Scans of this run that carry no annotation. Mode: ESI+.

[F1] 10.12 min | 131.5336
minor [0-10%] at m/z 122.019.
intermediate [10-40%] at m/z 79.000, 97.010, 115.964.
dominant [40-100%] at m/z 88.005.

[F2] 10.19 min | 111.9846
minor [0-10%] at m/z 88.005.
intermediate [10-40%] at m/z 79.997, 98.008.
dominant [40-100%] at m/z 89.003.

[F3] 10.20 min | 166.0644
minor [0-10%] at m/z 58.941, 78.875, 97.091, 115.964, 120.081, 121.884, 124.978, 125.038, 127.079, 143.049.
intermediate [10-40%] at m/z 84.012, 120.033.
dominant [40-100%] at m/z 102.022, 142.967.

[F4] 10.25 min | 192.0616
minor [0-10%] at m/z 82.014, 100.025, 123.965.
intermediate [10-40%] at m/z 110.009, 146.030, 151.035.
dominant [40-100%] at m/z 128.019.

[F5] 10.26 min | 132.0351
minor [0-10%] at m/z 79.018, 99.004, 111.020, 112.018, 117.960.
intermediate [10-40%] at m/z 79.000, 79.997, 97.010, 98.008, 115.964, 122.019.
dominant [40-100%] at m/z 88.005, 89.003.

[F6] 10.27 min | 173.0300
minor [0-10%] at m/z 104.009, 148.977, 173.030.
intermediate [10-40%] at m/z 122.019, 132.004.
dominant [40-100%] at m/z 150.014.

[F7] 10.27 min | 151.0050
minor [0-10%] at m/z 68.983, 105.004, 118.035.
intermediate [10-40%] at m/z 82.014, 86.993, 100.025, 110.009, 146.030.
dominant [40-100%] at m/z 128.019.

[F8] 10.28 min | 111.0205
minor [0-10%] at m/z 97.010.
intermediate [10-40%] at m/z 79.000.
dominant [40-100%] at m/z 88.005.

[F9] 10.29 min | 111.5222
minor [0-10%] at m/z 79.018, 91.006, 98.008.
intermediate [10-40%] at m/z 79.000, 79.997, 97.010.
dominant [40-100%] at m/z 88.005, 89.002.

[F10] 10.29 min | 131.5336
minor [0-10%] at m/z 79.018, 97.010, 122.020.
intermediate [10-40%] at m/z 79.000, 115.964.
dominant [40-100%] at m/z 88.005.

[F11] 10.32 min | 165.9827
minor [0-10%] at m/z 75.089, 101.025, 115.964, 143.048.
intermediate [10-40%] at m/z 84.012, 120.033, 125.038, 165.983.
dominant [40-100%] at m/z 102.022, 142.967.

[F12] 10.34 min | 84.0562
dominant [40-100%] at m/z 56.050, 84.056.

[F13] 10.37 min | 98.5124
dominant [40-100%] at m/z 56.966, 57.045, 85.936.

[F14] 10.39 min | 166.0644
minor [0-10%] at m/z 115.965, 125.038, 143.048.
intermediate [10-40%] at m/z 84.012, 120.033.
dominant [40-100%] at m/z 102.022, 142.967.

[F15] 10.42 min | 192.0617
minor [0-10%] at m/z 82.014, 100.025, 123.965, 169.035.
intermediate [10-40%] at m/z 110.009, 146.030, 151.035.
dominant [40-100%] at m/z 128.019.

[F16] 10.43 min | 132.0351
minor [0-10%] at m/z 79.019, 79.997, 99.004, 100.014, 111.021, 112.018, 116.972, 117.960.
intermediate [10-40%] at m/z 79.000, 97.010, 98.008, 115.964, 122.019.
dominant [40-100%] at m/z 88.005, 89.003.

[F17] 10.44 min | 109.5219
minor [0-10%] at m/z 86.007.
dominant [40-100%] at m/z 77.999, 87.005.

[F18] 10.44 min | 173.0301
minor [0-10%] at m/z 99.004, 104.009, 130.967, 173.030.
intermediate [10-40%] at m/z 122.020, 132.004.
dominant [40-100%] at m/z 150.014.

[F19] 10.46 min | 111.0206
intermediate [10-40%] at m/z 79.000, 97.010.
dominant [40-100%] at m/z 88.005.

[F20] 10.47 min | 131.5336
minor [0-10%] at m/z 79.018, 111.020, 122.019.
intermediate [10-40%] at m/z 79.000, 97.010, 115.965.
dominant [40-100%] at m/z 88.005.

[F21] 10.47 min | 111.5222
intermediate [10-40%] at m/z 79.000, 79.997, 97.010, 98.008.
dominant [40-100%] at m/z 88.005, 89.003.

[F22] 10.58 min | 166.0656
minor [0-10%] at m/z 115.964, 122.150, 143.049.
intermediate [10-40%] at m/z 84.012, 120.033, 125.038.
dominant [40-100%] at m/z 102.022, 142.967.

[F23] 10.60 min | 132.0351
minor [0-10%] at m/z 79.018, 79.997, 98.008, 100.014, 111.021, 112.018, 117.960, 122.019.
intermediate [10-40%] at m/z 79.000, 97.010, 115.964.
dominant [40-100%] at m/z 88.005, 89.003.

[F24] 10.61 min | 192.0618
minor [0-10%] at m/z 82.014, 100.025, 123.965.
intermediate [10-40%] at m/z 110.009, 146.030, 151.035.
dominant [40-100%] at m/z 128.020.

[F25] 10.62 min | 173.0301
minor [0-10%] at m/z 99.004, 104.009, 130.966, 148.977, 173.030.
intermediate [10-40%] at m/z 122.020, 132.004.
dominant [40-100%] at m/z 150.014.

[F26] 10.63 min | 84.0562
minor [0-10%] at m/z 57.998.
intermediate [10-40%] at m/z 56.050.
dominant [40-100%] at m/z 84.056.

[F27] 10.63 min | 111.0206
minor [0-10%] at m/z 79.018.
intermediate [10-40%] at m/z 79.000, 97.010.
dominant [40-100%] at m/z 88.005.

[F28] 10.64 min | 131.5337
minor [0-10%] at m/z 122.020.
intermediate [10-40%] at m/z 79.000, 79.018, 97.010, 115.964.
dominant [40-100%] at m/z 88.005.

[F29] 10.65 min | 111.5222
minor [0-10%] at m/z 57.935, 71.931, 76.936.
intermediate [10-40%] at m/z 79.000, 79.997, 97.010.
dominant [40-100%] at m/z 88.005, 89.003.

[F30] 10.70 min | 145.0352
minor [0-10%] at m/z 62.930, 75.027, 93.037, 103.956, 104.009.
intermediate [10-40%] at m/z 145.035.
dominant [40-100%] at m/z 121.966, 122.020.

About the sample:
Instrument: Q Exactive
Run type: blank
Method: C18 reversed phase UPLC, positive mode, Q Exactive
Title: Massive Cotton pos gutcontent faeces
MassIVE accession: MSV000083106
